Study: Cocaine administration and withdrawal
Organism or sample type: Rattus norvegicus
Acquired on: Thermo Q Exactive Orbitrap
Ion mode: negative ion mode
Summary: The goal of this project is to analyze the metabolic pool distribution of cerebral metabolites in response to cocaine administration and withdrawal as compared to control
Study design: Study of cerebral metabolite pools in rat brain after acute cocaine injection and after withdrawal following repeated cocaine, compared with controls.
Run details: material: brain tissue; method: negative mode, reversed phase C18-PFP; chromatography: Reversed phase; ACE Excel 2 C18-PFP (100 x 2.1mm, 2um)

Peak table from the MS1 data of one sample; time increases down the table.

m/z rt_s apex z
319.3 310 2.7e4 -
512.9 310 2.1e4 1
496.5 310 1.5e4 -
320.3 310 1.4e4 -
978.4 310 1.3e4 -
564.4 310 8.9e3 -
421.2 310 8.6e3 -
886.4 310 8.1e3 -
826.3 310 7.8e3 -
730.3 310 6.7e3 -
947.0 310 6.4e3 -
473.4 310 6.3e3 -
497.2 310 2.2e4 -
810.4 310 2.1e4 -
471.9 310 1.7e4 -
292.3 310 1.6e4 -
526.6 310 1.5e4 -
203.1 310 1.4e4 -
506.2 310 1.3e4 -
880.5 310 1.2e4 -
816.9 310 9.4e3 -
161.1 310 9.1e3 -
268.4 310 9.1e3 -
554.4 310 8.6e3 -
560.9 310 8.4e3 -
308.4 310 8.2e3 -
435.3 310 7.9e3 -
691.6 310 7.7e3 -
846.9 310 7.5e3 -
865.0 310 7.3e3 -
990.2 310 7.2e3 -
578.8 310 6.6e3 -
717.8 310 6.4e3 1
948.1 310 6.2e3 -
769.9 310 6.1e3 -
651.5 310 5.8e3 -
138.0 310 5.7e3 -
318.2 310 2.6e4 -
602.6 310 2.4e4 -
431.0 310 1.7e4 -
883.5 310 1.1e4 -
553.3 310 9.7e3 -
781.1 310 9.6e3 -
834.8 310 9.2e3 -
815.5 310 8.8e3 -
750.5 310 8.4e3 -
574.8 310 7.6e3 -
670.7 310 6.8e3 -
565.5 310 6.6e3 -
850.3 310 5.8e3 -
705.3 311 2.5e4 1
263.2 311 2.4e4 -
385.3 311 2.1e4 -
727.1 311 2.1e4 -
766.7 311 1.4e4 1
326.3 311 9.8e3 -
360.4 311 9.3e3 -
674.3 311 7.7e3 -
763.9 311 6.5e3 -
285.3 311 3.6e4 -
340.4 311 2.4e4 -
862.5 311 1.6e4 -
765.5 311 1.1e4 -
264.3 311 1.0e4 -
969.0 311 9.9e3 -
770.7 311 9.3e3 -
802.3 311 8.7e3 -
854.1 311 7.0e3 -
181.0 311 6.6e3 -
590.4 312 1.7e4 -
438.3 312 1.4e4 -
440.6 312 1.3e4 -
453.4 312 1.2e4 -
358.5 312 1.1e4 -
262.3 312 9.0e3 -
798.2 312 8.6e3 -
986.4 312 8.1e3 -
325.1 312 8.0e3 -
418.1 312 8.0e3 -
87.0 312 7.7e3 -
925.9 312 7.6e3 -
656.3 312 7.5e3 -
689.5 312 7.5e3 -
812.6 312 7.2e3 -
772.8 312 6.8e3 -
173.1 312 6.2e3 -
552.2 312 5.6e3 -
370.4 312 1.6e4 -
395.4 312 1.4e4 -
836.8 312 1.3e4 -
992.6 312 1.1e4 -
377.3 312 1.0e4 -
961.6 312 9.2e3 -
817.9 312 8.8e3 -
826.8 312 8.3e3 -
930.4 312 8.0e3 -
760.5 312 8.0e3 -
628.1 312 7.7e3 -
664.3 312 7.7e3 -
731.1 312 7.3e3 -
